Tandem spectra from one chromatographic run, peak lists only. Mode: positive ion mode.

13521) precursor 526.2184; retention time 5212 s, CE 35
strong (>30%): 295.1755 480.5430 508.4256 509.2506
medium (5-30%): 323.0553 392.3225 411.4005 434.2208 466.3994 490.2449

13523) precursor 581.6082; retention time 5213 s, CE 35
strong (>30%): 393.1921 435.2494 493.4177 507.3892 521.3754 545.3116 563.4250
medium (5-30%): 407.4179 451.1247 461.4706

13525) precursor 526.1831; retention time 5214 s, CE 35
strong (>30%): 507.3900 508.2347
medium (5-30%): 279.3489 283.1921 337.1882 338.2784 423.3837 433.2979 437.1110 466.5415

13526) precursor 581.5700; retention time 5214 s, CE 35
strong (>30%): 463.3760 507.2762 521.3569 563.4230 564.4915
medium (5-30%): 309.2900 393.1244 423.1171 523.2669 535.4630

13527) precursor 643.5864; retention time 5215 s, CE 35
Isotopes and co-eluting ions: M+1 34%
strong (>30%): 456.1486 513.3841 590.9061 609.1389 626.4972 627.2825
medium (5-30%): 349.2593 432.2642 514.4780 543.3448

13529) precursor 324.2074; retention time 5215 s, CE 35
strong (>30%): 268.1566
weak (<5%): 212.0309

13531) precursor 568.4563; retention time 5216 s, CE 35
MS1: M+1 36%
strong (>30%): 368.4404
medium (5-30%): 311.3301
weak (<5%): 550.1373 551.1995

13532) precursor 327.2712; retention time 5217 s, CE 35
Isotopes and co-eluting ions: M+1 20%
strong (>30%): 252.9412 311.2170
medium (5-30%): 123.0513 137.0363 229.2553 248.9572 250.9529 255.0874 283.2065 297.2770

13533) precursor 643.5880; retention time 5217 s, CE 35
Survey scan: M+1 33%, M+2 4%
strong (>30%): 425.2114 540.3667 557.0565 572.5594 608.3284 609.0469 626.0225 626.6418 627.4114
medium (5-30%): 307.3015

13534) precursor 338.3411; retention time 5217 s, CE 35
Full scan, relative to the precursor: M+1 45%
strong (>30%): 303.2817 321.3057
medium (5-30%): 149.1225 184.0754 226.1518 240.3041 254.2476 268.1362 320.2378
weak (<5%): 212.1962

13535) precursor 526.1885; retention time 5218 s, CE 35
strong (>30%): 292.9368 466.2426 468.4005 491.2195 507.4326 508.3859 509.6547
medium (5-30%): 223.1376 396.2828 480.1491

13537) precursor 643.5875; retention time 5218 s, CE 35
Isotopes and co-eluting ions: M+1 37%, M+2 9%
strong (>30%): 555.4338 625.2803
medium (5-30%): 210.9172 365.3998 453.4053 471.3606 499.3317 513.2268 541.5751 633.7376

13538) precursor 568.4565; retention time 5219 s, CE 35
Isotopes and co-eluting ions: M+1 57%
strong (>30%): 368.4232
medium (5-30%): 311.3486

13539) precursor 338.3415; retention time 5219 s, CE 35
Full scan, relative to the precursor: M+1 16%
strong (>30%): 303.3269 321.3936
medium (5-30%): 135.0988 149.0800 177.1267 226.2636 320.3660
weak (<5%): 198.0334 233.2953 268.3333

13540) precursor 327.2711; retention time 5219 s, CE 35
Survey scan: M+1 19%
strong (>30%): 252.9782 255.0409 311.1449
medium (5-30%): 174.9754 183.1280 197.0300 249.1400 250.7717 283.1423 293.2642

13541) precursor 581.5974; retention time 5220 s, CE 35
strong (>30%): 349.2791 449.4109 451.2853 479.3049 493.2478 521.3303 523.1070 534.9545 563.2915 564.5559

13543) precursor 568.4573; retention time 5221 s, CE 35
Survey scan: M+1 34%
strong (>30%): 368.4470
medium (5-30%): 311.2964

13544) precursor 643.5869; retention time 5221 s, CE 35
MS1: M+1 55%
strong (>30%): 483.4036 569.4247 583.3881 625.3328
medium (5-30%): 195.0798 297.2679 381.1965 397.1857 437.2946 512.8804

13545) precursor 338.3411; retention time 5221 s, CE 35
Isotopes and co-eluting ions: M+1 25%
strong (>30%): 303.3754 320.3900
medium (5-30%): 134.9785 149.0958 170.1405 212.2488 240.2760 254.1311 268.2244 282.2691

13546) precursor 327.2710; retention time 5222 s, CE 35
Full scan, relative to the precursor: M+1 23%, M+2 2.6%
strong (>30%): 311.2455
medium (5-30%): 136.9436 251.0707 253.0359 255.1709 283.3030
weak (<5%): 144.8865 181.1012 183.1396 197.1628

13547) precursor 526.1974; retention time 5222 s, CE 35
strong (>30%): 508.3970
medium (5-30%): 222.1532 335.3101 394.4600 438.2267 449.3174 480.3247 482.3445 489.5048 507.5142

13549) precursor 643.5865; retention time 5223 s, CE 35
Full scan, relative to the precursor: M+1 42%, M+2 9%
strong (>30%): 265.1876 363.1931 439.5144 451.2825 455.3708 609.2631 625.4578
medium (5-30%): 476.4866 513.2885 531.3962

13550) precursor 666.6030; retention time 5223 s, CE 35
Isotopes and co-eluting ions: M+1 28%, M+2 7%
strong (>30%): 616.9874 648.4731
medium (5-30%): 437.4810 459.2892 493.0938 503.0532 505.4861 578.2153 607.8960 613.4774

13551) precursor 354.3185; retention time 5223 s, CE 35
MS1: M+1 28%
strong (>30%): 313.3085 331.0809 336.2721
medium (5-30%): 295.2884
weak (<5%): 129.0277

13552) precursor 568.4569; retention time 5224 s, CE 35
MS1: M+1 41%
strong (>30%): 368.3894 369.3330
medium (5-30%): 311.3303 312.2681
weak (<5%): 328.3109 450.3116 509.3299 551.2657

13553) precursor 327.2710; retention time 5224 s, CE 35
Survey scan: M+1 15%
strong (>30%): 310.1995
weak (<5%): 170.1400 214.0932 250.1566 282.3521 297.2140 311.0580

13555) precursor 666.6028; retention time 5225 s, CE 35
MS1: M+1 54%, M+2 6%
strong (>30%): 323.0932 399.2829 497.4536 620.7335 648.4731 649.4776
medium (5-30%): 271.2432 280.2428 327.0388 631.1364

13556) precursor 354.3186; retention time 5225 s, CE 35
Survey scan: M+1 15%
strong (>30%): 313.2204 330.9763 336.3300
medium (5-30%): 295.1660

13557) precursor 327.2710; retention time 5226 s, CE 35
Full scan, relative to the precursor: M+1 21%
strong (>30%): 310.2036
medium (5-30%): 214.1248 228.1877 250.1934 282.1088 292.3304 311.0944
weak (<5%): 143.9362 213.1907 297.0305

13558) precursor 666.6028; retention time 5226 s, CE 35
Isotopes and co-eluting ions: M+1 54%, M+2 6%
strong (>30%): 349.2698 379.3543 479.3427 535.2429 541.4776 549.6575 553.0916 607.4013 649.2734 649.8744

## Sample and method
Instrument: LTQ-FT (Thermo Fisher Scientific)
Sample: blank or medium control
Title: LC-MS analysis of parsley
